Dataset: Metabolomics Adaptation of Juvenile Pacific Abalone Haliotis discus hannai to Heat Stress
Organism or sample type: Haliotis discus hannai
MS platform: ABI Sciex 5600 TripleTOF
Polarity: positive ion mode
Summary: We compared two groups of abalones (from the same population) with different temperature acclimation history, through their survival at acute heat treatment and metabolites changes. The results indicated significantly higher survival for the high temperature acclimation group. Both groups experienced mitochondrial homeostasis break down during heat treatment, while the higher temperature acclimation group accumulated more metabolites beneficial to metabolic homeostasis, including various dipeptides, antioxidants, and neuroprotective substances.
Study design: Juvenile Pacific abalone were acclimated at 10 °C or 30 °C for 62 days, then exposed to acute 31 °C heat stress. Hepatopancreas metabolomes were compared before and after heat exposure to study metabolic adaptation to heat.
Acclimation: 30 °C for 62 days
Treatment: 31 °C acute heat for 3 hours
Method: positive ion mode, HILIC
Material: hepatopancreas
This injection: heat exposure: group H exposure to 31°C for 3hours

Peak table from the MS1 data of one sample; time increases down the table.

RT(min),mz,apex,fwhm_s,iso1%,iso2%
4.91,396.187,5.9e3,5,28,-
4.91,509.269,4.6e3,6,29,-
4.91,160.095,4.2e3,3,-,-
4.91,263.097,2.6e3,3,-,-
4.91,334.189,2.5e3,4,-,-
4.91,636.367,2.0e3,4,44,-
4.91,313.113,2.0e3,3,-,-
4.91,382.171,1.9e3,4,-,-
4.92,409.219,1.5e4,16,-,-
4.92,410.204,1.2e4,5,27,11
4.92,262.186,9.7e3,4,-,-
4.92,296.136,8.3e3,7,-,-
4.92,523.287,8.2e3,5,29,16
4.92,426.197,4.0e3,5,-,-
4.92,451.216,2.6e3,3,-,-
4.92,479.296,2.1e3,12,-,-
4.92,539.281,2.0e3,4,-,-
4.92,338.073,1.7e3,4,-,-
4.93,128.080,8.8e3,3,-,-
4.93,269.088,8.0e3,4,-,-
4.93,86.059,6.8e3,4,-,-
4.93,255.073,5.7e3,4,-,-
4.93,98.070,5.0e3,13,-,-
4.93,254.133,3.5e3,10,-,-
4.93,259.644,2.9e3,6,-,-
4.93,104.106,2.4e3,4,-,-
4.93,289.140,2.3e3,8,-,-
4.95,585.175,3.8e3,4,27,-
4.96,160.900,5.6e3,12,-,-
4.97,826.589,2.1e3,5,-,-
4.97,977.526,1.9e3,5,-,-
4.98,296.018,2.3e3,9,-,-
4.98,627.676,2.0e3,5,-,-
4.98,564.677,2.0e3,4,-,-
4.98,1074.511,1.8e3,5,76,-
4.98,910.560,1.8e3,5,-,-
4.98,278.950,1.8e3,8,-,-
4.98,1014.490,1.7e3,5,-,-
4.99,192.905,1.6e4,4,-,-
4.99,472.782,1.0e4,3,-,-
4.99,574.718,1.0e4,4,13,-
4.99,370.751,8.8e3,5,-,-
4.99,180.870,7.8e3,5,-,-
4.99,614.653,6.8e3,5,35,68
4.99,672.694,5.5e3,4,-,-
4.99,670.718,4.4e3,5,-,-
4.99,812.587,4.3e3,5,24,-
4.99,714.614,4.1e3,5,44,66
4.99,810.605,3.8e3,5,-,-
4.99,695.631,3.5e3,5,-,-
4.99,608.714,3.4e3,3,-,-
4.99,645.655,3.2e3,5,-,-
4.99,318.781,3.2e3,5,-,-
4.99,712.630,3.1e3,5,-,-
4.99,696.631,3.0e3,5,66,37
4.99,364.098,2.8e3,3,-,-
4.99,710.654,2.8e3,5,-,-
4.99,796.591,2.7e3,5,56,32
4.99,974.548,2.7e3,5,42,-
4.99,550.674,2.7e3,5,-,-
4.99,910.574,2.5e3,5,-,-
4.99,201.932,2.3e3,9,-,-
4.99,726.633,2.3e3,6,-,-
4.99,333.973,2.3e3,5,-,-
4.99,846.566,2.2e3,5,63,54
4.99,468.726,2.1e3,5,-,-
4.99,972.566,2.1e3,5,-,-
4.99,186.050,2.0e3,10,-,-
4.99,664.634,1.9e3,5,-,-
4.99,708.672,1.9e3,3,-,-
4.99,191.980,1.7e3,8,-,-
4.99,1072.518,1.7e3,5,-,-
5.00,576.697,1.9e4,6,16,60
5.00,376.786,1.8e4,6,4,40
5.00,332.892,1.7e4,3,-,-
5.00,412.762,1.6e4,5,6,-
5.00,276.830,1.6e4,7,-,-
5.00,676.653,1.4e4,6,26,63
5.00,476.741,1.4e4,7,7,47
5.00,372.827,1.4e4,3,7,-
5.00,274.850,1.3e4,4,-,-
5.00,514.696,1.3e4,6,18,51
5.00,416.739,1.1e4,6,-,-
5.00,474.763,9.7e3,5,-,-
5.00,470.803,9.6e3,3,-,-
5.00,572.738,9.2e3,3,14,-
5.00,776.613,9.1e3,5,36,60
5.00,374.806,8.9e3,5,-,-
5.00,674.673,7.6e3,5,21,-
5.00,876.567,7.6e3,5,31,64
5.00,428.791,7.4e3,3,-,-
5.00,512.717,6.4e3,5,-,-
5.00,452.697,6.3e3,6,-,-
5.00,96.927,6.2e3,7,-,-
5.00,774.631,6.0e3,5,36,-
5.00,570.758,5.6e3,3,-,-
5.00,510.737,5.4e3,3,-,-
5.00,334.889,5.1e3,3,-,-
5.00,568.778,5.0e3,3,-,-
5.00,612.673,4.6e3,5,-,-
